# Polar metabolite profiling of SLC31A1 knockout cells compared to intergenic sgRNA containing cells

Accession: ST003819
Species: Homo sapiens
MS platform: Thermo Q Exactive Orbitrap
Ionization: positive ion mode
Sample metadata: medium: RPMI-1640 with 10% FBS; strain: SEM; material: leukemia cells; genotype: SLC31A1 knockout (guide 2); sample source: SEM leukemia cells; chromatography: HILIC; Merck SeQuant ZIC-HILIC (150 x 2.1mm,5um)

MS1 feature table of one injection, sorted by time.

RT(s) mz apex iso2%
569 324.071 1.9e5 -
569 183.077 1.2e5 -
571 231.097 4.7e5 -
571 72.044 1.5e5 -
571 230.066 1.5e5 -
571 365.105 1.4e5 -
572 342.102 6.2e5 -
572 199.071 5.4e5 -
572 212.103 2.8e5 -
572 143.034 1.8e5 -
572 134.045 1.8e5 -
572 306.060 1.4e5 -
573 227.148 2.0e5 -
573 361.171 1.7e5 -
573 228.050 1.2e5 -
574 172.060 9.1e5 -
574 245.077 6.8e5 -
574 247.092 4.6e5 -
574 285.069 3.9e5 -
574 162.076 3.4e5 -
574 227.066 1.7e5 -
574 228.027 1.7e5 -
574 255.058 1.7e5 -
575 101.060 8.5e5 -
575 263.074 6.9e5 -
575 248.124 4.9e5 -
575 100.076 3.6e5 -
575 201.039 3.2e5 -
575 347.058 3.0e5 -
575 144.066 2.4e5 -
575 191.066 2.3e5 -
575 235.092 2.2e5 -
575 128.071 1.8e5 -
575 377.049 1.7e5 -
575 171.138 1.3e5 -
575 333.107 1.2e5 -
575 257.077 1.1e5 -
576 203.114 1.1e6 -
576 227.114 3.8e5 -
576 391.193 1.5e5 -
576 125.023 1.4e5 -
578 333.176 2.7e5 -
578 139.018 2.4e5 -
578 261.121 2.3e5 -
578 182.045 1.9e5 -
578 211.071 1.8e5 -
578 277.102 1.4e5 -
578 97.991 1.3e5 -
578 176.092 1.2e5 -
579 302.098 9.2e5 -
579 146.980 7.4e5 -
579 144.077 5.1e5 -
579 212.087 3.5e5 -
579 164.085 2.5e5 -
579 259.042 2.3e5 -
579 238.092 2.1e5 -
579 100.087 2.0e5 -
579 166.071 2.0e5 -
579 243.965 1.9e5 -
579 274.103 1.9e5 -
579 201.087 1.6e5 -
579 267.097 1.5e5 -
579 164.055 1.4e5 -
579 178.071 1.4e5 -
579 211.019 1.3e5 -
579 237.108 1.3e5 -
580 200.055 9.7e5 -
580 274.055 1.8e5 -
580 254.087 1.5e5 -
580 120.044 1.3e5 -
580 163.071 1.2e5 -
581 87.044 5.6e5 -
581 307.113 3.3e5 -
581 290.098 2.3e5 -
581 161.096 2.1e5 -
581 150.076 1.6e5 -
581 301.052 1.3e5 -
582 76.039 1.1e6 -
582 95.060 1.1e6 -
582 215.066 5.6e5 -
582 168.138 2.8e5 -
582 220.133 1.5e5 -
582 226.180 1.2e5 -
583 298.096 9.4e5 -
583 212.084 3.9e5 -
583 88.039 2.7e5 -
583 139.087 1.2e5 -
584 110.057 1.2e6 -
584 112.087 4.8e5 -
584 79.043 4.0e5 -
586 122.071 4.9e5 -
586 175.108 2.7e5 -
586 227.102 2.5e5 -
586 420.318 2.3e5 -
587 238.045 3.6e5 -
587 399.130 2.9e5 -
588 136.064 1.2e6 -
588 166.026 1.0e6 -
588 184.048 8.3e5 -
588 184.037 6.7e5 -
588 399.074 6.3e5 -
588 80.973 6.2e5 -
588 184.107 5.3e5 -
588 148.108 4.8e5 -
588 178.122 4.0e5 -
589 131.034 8.3e5 -
589 166.063 5.5e5 -
589 487.072 4.6e5 -
589 149.067 4.5e5 -
590 149.057 6.3e5 -
590 244.040 5.7e5 -
590 449.087 4.0e5 -
590 85.028 2.6e5 -
591 71.073 7.3e5 -
591 80.973 5.6e5 -
591 353.108 4.1e5 -
591 90.091 4.0e5 -
591 89.055 3.5e5 -
591 366.024 3.4e5 -
591 107.065 3.0e5 -
591 130.011 2.9e5 -
593 148.055 9.2e5 -
593 176.055 5.0e5 -
593 353.096 3.6e5 -
593 473.138 3.2e5 -
593 124.997 2.1e5 -
593 126.022 1.9e5 -
594 538.134 4.3e5 -
594 168.069 3.0e5 -
594 130.089 2.6e5 -
595 184.042 6.7e5 -
595 184.118 5.3e5 -
595 144.048 3.9e5 -
596 184.025 4.7e5 -
596 202.977 4.4e5 -
597 284.032 1.0e6 -
597 710.116 5.9e5 -
597 71.073 5.5e5 -
597 203.066 4.4e5 -
597 244.165 3.5e5 -
597 73.065 2.1e5 -
598 220.082 1.0e6 -
598 418.004 2.6e5 -
598 680.478 1.9e5 -
599 190.071 2.9e5 -
599 405.198 2.5e5 -
599 295.057 2.3e5 -
599 249.108 2.2e5 -
601 100.039 2.5e5 -
601 691.136 2.4e5 -
601 365.206 2.4e5 -
602 144.066 5.3e5 -
602 88.039 3.4e5 -
602 341.028 3.3e5 -
602 280.102 2.8e5 -
602 335.081 2.6e5 -
602 663.452 2.5e5 -
602 965.097 1.8e5 -
603 184.009 8.8e5 -
603 716.155 5.2e5 -
603 202.180 4.6e5 -
603 92.046 4.4e5 -
603 376.026 3.7e5 -
603 273.000 2.6e5 -
603 133.061 2.5e5 -
603 184.103 2.0e5 -
603 430.038 2.0e5 -
603 74.023 1.5e5 -
603 116.034 1.4e5 -
603 331.002 1.4e5 -
604 306.075 5.5e5 -
604 212.084 3.7e5 -
604 378.068 3.1e5 -
604 543.025 2.4e5 -
604 602.027 1.7e5 -
604 177.033 1.7e5 -
604 165.114 1.6e5 -
604 121.045 1.3e5 -
604 228.123 1.3e5 -
604 611.101 1.2e5 -
604 171.117 1.2e5 -
605 398.081 7.7e5 -
605 250.998 4.9e5 -
605 212.105 4.1e5 -
605 240.142 3.5e5 -
605 214.071 2.8e5 -
605 71.073 2.7e5 -
605 530.055 2.5e5 -
605 176.962 2.2e5 -
605 258.984 2.1e5 -
605 529.047 1.6e5 -
605 307.063 1.6e5 -
605 340.989 1.3e5 -
606 140.011 1.1e6 -
606 195.003 8.9e5 -
606 215.016 2.5e5 -
606 272.980 2.2e5 -
606 426.104 2.1e5 -
606 491.032 1.4e5 -
606 932.096 1.4e5 -
